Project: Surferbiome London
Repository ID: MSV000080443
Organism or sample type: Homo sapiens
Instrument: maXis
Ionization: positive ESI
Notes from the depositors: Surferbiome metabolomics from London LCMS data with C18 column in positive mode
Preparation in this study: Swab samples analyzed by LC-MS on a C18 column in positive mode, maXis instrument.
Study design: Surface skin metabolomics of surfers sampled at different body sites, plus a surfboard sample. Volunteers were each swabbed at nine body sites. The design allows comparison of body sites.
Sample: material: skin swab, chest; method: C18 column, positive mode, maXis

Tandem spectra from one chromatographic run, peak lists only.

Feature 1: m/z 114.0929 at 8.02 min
75.6937[8%]
90.2526[8%]
96.7799[11%]
102.1380[14%]
102.6329[5%]
114.0941[100%]

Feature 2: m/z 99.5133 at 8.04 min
89.0029[41%]
90.5077[42%]
91.5089[38%]
99.5139[100%]

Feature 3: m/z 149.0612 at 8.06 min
105.0357[30%]
106.0386[5%]
116.9779[7%]
127.8595[7%]
135.9172[7%]
147.1507[7%]
149.0613[100%]

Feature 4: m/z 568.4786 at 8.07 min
87.0437[42%]
113.1349[37%]
133.0862[50%]
155.1094[35%]
157.1213[90%]
192.1798[32%]
199.1982[31%]
251.1262[45%]
256.0203[32%]
261.1123[31%]
268.1520[30%]
273.1982[31%]
275.2029[38%]
276.1469[36%]
287.1993[41%]
293.2025[31%]
310.9530[29%]
327.3442[34%]
337.1035[71%]
338.1177[35%]
338.1570[29%]
339.1158[32%]
365.1364[31%]
469.7917[32%]
522.4451[29%]
551.4485[49%]
552.4565[40%]
568.4824[100%]

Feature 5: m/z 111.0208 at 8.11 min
98.0096[92%]
100.0103[73%]
100.9619[56%]
101.0139[94%]
106.0151[100%]
109.0245[87%]

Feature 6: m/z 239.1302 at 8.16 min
74.9932[5%]
88.9505[23%]
105.0343[79%]
117.0979[28%]
129.0381[17%]
137.0952[20%]
139.0057[21%]
163.0795[100%]
164.0865[15%]
165.0918[19%]
167.8876[7%]
174.0921[19%]
179.9155[24%]
181.1040[13%]
196.9411[22%]
218.1698[22%]
221.1927[19%]
222.1576[16%]

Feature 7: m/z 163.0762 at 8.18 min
105.0320[57%]
122.1039[6%]
149.0132[33%]
163.0791[100%]

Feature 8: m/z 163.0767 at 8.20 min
75.9359[31%]
105.0341[77%]
116.9493[28%]
117.9618[33%]
133.9223[47%]
135.9752[43%]
163.0767[100%]

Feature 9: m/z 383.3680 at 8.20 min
85.0677[54%]
95.0916[64%]
105.0686[44%]
107.0925[48%]
122.1062[53%]
123.1180[84%]
131.0849[82%]
135.1212[74%]
138.1442[44%]
147.1181[44%]
151.1530[100%]
159.1188[56%]
165.0914[48%]
172.1170[54%]
179.1426[47%]
179.1823[48%]
209.1936[49%]
227.1865[47%]
229.1984[45%]
243.2139[55%]
270.1970[56%]
276.2824[47%]
285.1481[56%]
321.3123[48%]
338.3427[55%]
381.2838[46%]
381.3513[75%]
383.3697[46%]

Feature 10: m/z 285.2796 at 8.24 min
83.0484[5%]
85.1015[4%]
89.0608[9%]
93.0692[5%]
103.0790[7%]
117.0912[13%]
125.0993[9%]
131.8987[5%]
135.1176[5%]
143.1109[5%]
145.1226[5%]
149.1333[5%]
152.1528[4%]
153.1254[5%]
163.1482[4%]
181.1543[5%]
187.1671[11%]
201.1829[6%]
215.2052[4%]
217.8903[5%]
221.1536[4%]
229.1111[5%]
229.2124[5%]
233.9120[5%]
251.1581[5%]
271.2239[4%]
279.9102[6%]
285.2798[100%]

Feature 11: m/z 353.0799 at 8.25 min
83.0828[14%]
100.0671[16%]
101.0459[15%]
127.0941[14%]
139.1483[12%]
149.0595[16%]
151.0978[12%]
167.0664[14%]
167.1384[19%]
181.0821[19%]
185.0357[12%]
221.1418[23%]
223.1773[12%]
236.8144[13%]
288.0118[14%]
295.0238[15%]
296.2816[13%]
309.2343[18%]
309.2657[13%]
313.3342[17%]
317.3195[13%]
331.2988[31%]
332.3155[12%]
334.1989[19%]
338.3070[23%]
350.2013[11%]
351.2157[100%]
353.0796[28%]

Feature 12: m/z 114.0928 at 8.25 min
99.6877[11%]
101.5089[12%]
102.5119[14%]
104.5487[9%]
110.5137[10%]
110.6830[2%]
114.0918[100%]

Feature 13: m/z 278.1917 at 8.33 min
105.0372[21%]
105.0741[16%]
147.1148[28%]
148.0566[27%]
149.0267[26%]
155.0846[21%]
160.0931[23%]
166.0917[23%]
180.0913[15%]
189.0677[21%]
191.0878[21%]
199.1340[24%]
200.8629[21%]
204.0960[18%]
205.0969[15%]
205.1282[15%]
216.0956[18%]
218.1150[20%]
219.1600[19%]
231.1227[17%]
233.1340[38%]
233.2218[16%]
242.1859[19%]
256.1575[40%]
259.0993[16%]
260.2012[17%]
261.2058[18%]
278.1947[100%]

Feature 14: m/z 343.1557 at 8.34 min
86.0957[11%]
105.0344[37%]
105.0758[13%]
153.1697[6%]
160.1282[10%]
162.9402[11%]
163.0768[100%]
164.0815[18%]
165.0863[12%]
167.1128[14%]
181.0768[5%]
188.1503[11%]
191.1479[13%]
202.7661[9%]
261.1767[13%]
267.0011[8%]
269.0090[13%]
283.1310[12%]
285.0273[11%]
309.2135[10%]
313.0600[5%]
323.1893[7%]
325.2331[6%]
327.1929[10%]
327.2186[12%]
341.2087[10%]
341.2763[15%]
341.4074[8%]

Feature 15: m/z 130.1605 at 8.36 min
88.0751[5%]
111.0234[8%]
115.9647[6%]
116.9621[4%]
117.0332[1%]
130.1609[100%]

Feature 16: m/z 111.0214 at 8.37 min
82.8674[8%]
87.0057[44%]
89.0048[99%]
97.0068[75%]
100.0116[25%]
101.0181[100%]

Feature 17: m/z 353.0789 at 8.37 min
99.0695[15%]
101.0640[20%]
113.0759[15%]
115.0589[17%]
121.0718[16%]
125.1009[16%]
129.0718[15%]
151.1518[17%]
163.1104[12%]
166.0840[12%]
181.1706[13%]
194.1084[15%]
221.0830[16%]
271.8040[13%]
274.0701[13%]
280.0224[14%]
293.2718[18%]
295.2974[13%]
313.2887[15%]
314.1656[16%]
317.1252[19%]
319.3344[14%]
331.3011[29%]
332.3055[18%]
336.8976[15%]
351.1696[29%]
351.2139[100%]
351.2702[13%]

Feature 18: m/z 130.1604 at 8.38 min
84.0825[4%]
86.0958[4%]
89.8790[5%]
95.1247[4%]
113.0633[3%]
130.1609[100%]

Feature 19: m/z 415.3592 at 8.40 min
94.9542[4%]
97.1031[5%]
105.0678[4%]
107.0844[4%]
119.0952[5%]
149.1326[4%]
159.1299[5%]
161.1336[5%]
175.1133[9%]
175.1464[6%]
189.0131[5%]
191.1522[5%]
201.1617[5%]
209.1163[5%]
233.0810[5%]
247.1829[4%]
257.2218[4%]
271.2152[5%]
337.2882[7%]
353.3299[7%]
379.3292[6%]
395.3734[4%]
396.4136[4%]
397.3502[10%]
399.3651[8%]
413.2677[14%]
413.3223[5%]
415.3588[100%]

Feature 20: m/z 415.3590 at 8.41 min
83.0885[5%]
95.0997[6%]
119.0891[10%]
123.1191[6%]
131.0398[6%]
149.1367[6%]
160.1186[5%]
161.0986[5%]
163.1157[9%]
177.1342[5%]
183.1187[5%]
187.1538[6%]
197.1337[6%]
201.1282[8%]
202.1698[5%]
211.1510[5%]
229.2051[5%]
241.1974[5%]
267.1609[5%]
271.2050[5%]
291.1519[5%]
374.7383[6%]
396.3721[5%]
397.3510[10%]
398.3545[7%]
401.7010[5%]
413.2697[28%]
415.3598[100%]

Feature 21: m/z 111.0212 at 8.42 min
78.9990[65%]
88.0091[73%]
97.0126[47%]
111.0203[100%]

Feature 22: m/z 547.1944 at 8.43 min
85.1049[5%]
111.1207[4%]
115.1101[4%]
135.1237[5%]
155.1790[5%]
174.1496[4%]
175.1336[4%]
177.1100[5%]
188.1096[4%]
195.1179[4%]
223.2104[5%]
225.1778[4%]
231.1983[4%]
233.0791[19%]
234.0859[9%]
295.0208[4%]
305.1318[4%]
307.7370[5%]
336.9524[4%]
336.9889[4%]
337.1058[100%]
338.1098[26%]
338.1686[5%]
339.1158[4%]
397.3893[4%]
474.3026[6%]
540.9036[7%]
545.4996[7%]

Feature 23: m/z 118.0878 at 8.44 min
109.0185[14%]
118.0877[100%]

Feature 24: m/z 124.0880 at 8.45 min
79.8694[11%]
115.9669[18%]
124.0880[100%]

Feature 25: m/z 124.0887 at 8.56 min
83.0248[10%]
87.9631[9%]
95.0509[8%]
98.0294[5%]
124.0875[100%]

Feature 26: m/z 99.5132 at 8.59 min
93.0018[8%]
98.0057[100%]
99.5130[36%]

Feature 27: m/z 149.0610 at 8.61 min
82.0890[8%]
105.0329[40%]
106.0334[10%]
109.0430[10%]
109.0762[11%]
116.9734[8%]
133.8828[10%]
137.0456[15%]
149.0608[100%]

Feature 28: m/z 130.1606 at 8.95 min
75.1033[2%]
83.1155[1%]
86.0968[4%]
87.0186[2%]
87.9309[2%]
91.1214[2%]
96.9167[2%]
98.9587[1%]
99.8824[2%]
111.0216[6%]
115.9718[2%]
118.0094[2%]
120.0259[2%]
123.0968[2%]
123.9983[2%]
126.9665[3%]
130.1606[100%]

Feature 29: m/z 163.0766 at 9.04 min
103.8467[14%]
105.0329[95%]
106.0358[27%]
107.0864[33%]
115.9904[23%]
117.9629[35%]
131.0532[38%]
133.9753[25%]
135.9684[29%]
143.9517[12%]
146.0198[8%]
151.0467[34%]
163.0769[100%]

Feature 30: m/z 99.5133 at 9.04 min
82.3976[54%]
83.3567[40%]
98.0079[100%]
99.5123[82%]

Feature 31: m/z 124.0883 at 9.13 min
82.0264[4%]
86.0130[5%]
117.1217[5%]
124.0885[100%]

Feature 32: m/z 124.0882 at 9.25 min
96.0711[1%]
105.9538[8%]
106.9979[6%]
115.9560[6%]
124.0873[100%]

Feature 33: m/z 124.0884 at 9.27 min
75.0670[7%]
83.0592[7%]
122.1478[6%]
124.0878[100%]

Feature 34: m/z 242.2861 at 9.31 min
122.1043[4%]
137.0998[4%]
151.1178[4%]
169.0848[3%]
173.9845[5%]
180.9809[5%]
201.1422[1%]
203.0554[4%]
209.1797[3%]
215.0918[2%]
223.1680[5%]
223.1898[6%]
225.1512[3%]
226.1844[3%]
242.2856[100%]

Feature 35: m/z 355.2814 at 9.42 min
97.1046[13%]
155.1515[16%]
183.1395[18%]
203.0491[19%]
223.1743[19%]
233.0817[14%]
236.9825[20%]
239.1694[12%]
261.1090[18%]
266.9553[2%]
266.9878[18%]
275.2787[8%]
311.3071[19%]
312.1845[15%]
315.2618[12%]
321.1730[11%]
326.1189[11%]
334.3041[21%]
339.1776[14%]
353.0822[12%]
353.2245[17%]
353.2657[11%]
355.2809[100%]

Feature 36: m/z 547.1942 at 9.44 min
87.0428[5%]
117.0935[7%]
190.9008[5%]
195.0790[5%]
210.9832[5%]
224.1885[5%]
227.1988[4%]
233.0790[28%]
234.0878[5%]
235.0956[9%]
264.2688[4%]
278.8992[5%]
291.1515[5%]
298.3421[9%]
300.2914[14%]
300.3300[6%]
336.2536[4%]
337.0327[6%]
337.1068[100%]
337.1753[5%]
338.1100[29%]
339.1057[6%]
340.2335[5%]
366.1371[4%]
389.2601[5%]
484.8755[5%]
499.4636[4%]
545.3651[7%]

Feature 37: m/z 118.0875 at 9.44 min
101.0640[17%]
101.9352[22%]
118.0869[100%]

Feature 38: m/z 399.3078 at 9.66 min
98.0685[11%]
107.9662[7%]
161.0572[9%]
184.9540[6%]
189.0506[6%]
190.9082[8%]
197.0823[6%]
214.9973[6%]
232.1322[7%]
244.8154[8%]
266.0947[6%]
269.0276[6%]
273.2140[8%]
281.1400[5%]
298.1245[7%]
316.9929[5%]
323.2204[9%]
337.1002[8%]
339.1091[8%]
355.8400[7%]
357.1461[5%]
363.2466[8%]
379.3084[11%]
380.3298[9%]
382.4096[7%]
397.1180[5%]
397.2448[4%]
399.3084[100%]

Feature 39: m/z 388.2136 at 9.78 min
130.1557[87%]
143.0348[76%]
149.1445[64%]
163.0746[72%]
177.0495[65%]
177.1104[60%]
217.0812[100%]
219.0656[48%]
227.0876[75%]
249.7928[8%]
272.1447[69%]
272.2234[59%]
283.1543[51%]
311.1600[55%]
320.2334[45%]
323.2285[36%]
330.7881[41%]
341.1943[44%]
345.1678[67%]
354.7507[33%]
355.0990[36%]
371.2278[41%]
385.3162[8%]
386.1752[63%]
386.3119[45%]

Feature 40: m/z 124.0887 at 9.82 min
83.0649[5%]
107.0620[6%]
111.1042[3%]
114.9525[3%]
124.0890[100%]

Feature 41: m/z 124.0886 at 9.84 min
80.0117[1%]
80.8889[4%]
98.8897[3%]
105.9540[4%]
111.0873[3%]
124.0889[100%]

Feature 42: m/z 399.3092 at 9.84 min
95.0841[9%]
97.0656[10%]
156.0943[9%]
190.9001[12%]
208.9239[17%]
225.1093[9%]
227.1091[9%]
246.8394[8%]
251.1493[11%]
255.3026[11%]
261.1097[11%]
270.9660[9%]
300.1649[9%]
337.1003[12%]
338.1105[15%]
353.2367[14%]
355.2234[7%]
356.2244[13%]
357.1405[12%]
370.7734[10%]
394.1783[9%]
395.9642[12%]
397.0765[10%]
397.2319[11%]
397.2847[8%]
397.3136[11%]
397.3459[7%]
399.3086[100%]

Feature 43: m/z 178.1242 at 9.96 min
91.0587[6%]
115.9669[5%]
118.9052[5%]
119.0479[23%]
120.0537[8%]
120.0699[2%]
125.9897[5%]
132.9627[4%]
135.9662[7%]
136.0867[5%]
140.9585[6%]
141.9838[6%]
143.9948[6%]
162.1000[9%]
166.1969[1%]
176.0488[7%]
178.1248[100%]

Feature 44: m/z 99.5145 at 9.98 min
74.9384[8%]
77.9992[16%]
78.9992[15%]
79.0211[7%]
79.9986[6%]
83.9981[7%]
87.0046[71%]
88.0057[98%]
89.0034[22%]
92.0688[4%]
96.0127[11%]
97.0107[100%]
98.0087[41%]

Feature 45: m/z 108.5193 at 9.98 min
77.9963[9%]
84.1152[9%]
86.0092[18%]
86.0257[12%]
87.0060[100%]
88.0061[10%]
88.9541[10%]
89.0090[8%]
89.9449[12%]
90.9496[9%]
96.0128[11%]
97.0107[22%]
98.0151[69%]
99.0119[23%]
99.0277[14%]
99.9456[9%]
100.0175[10%]
101.0060[7%]
105.0155[19%]
107.0165[11%]

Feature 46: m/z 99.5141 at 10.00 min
77.9992[11%]
78.9980[3%]
79.0186[4%]
79.9969[7%]
82.9996[6%]
83.0721[3%]
84.9964[3%]
87.0052[100%]
88.0050[28%]
89.0038[6%]
90.9299[4%]
90.9491[4%]
96.0104[32%]
97.0112[29%]
97.9343[5%]
98.0094[12%]

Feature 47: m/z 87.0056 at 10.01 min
77.0035[13%]
77.9991[34%]
87.0056[100%]
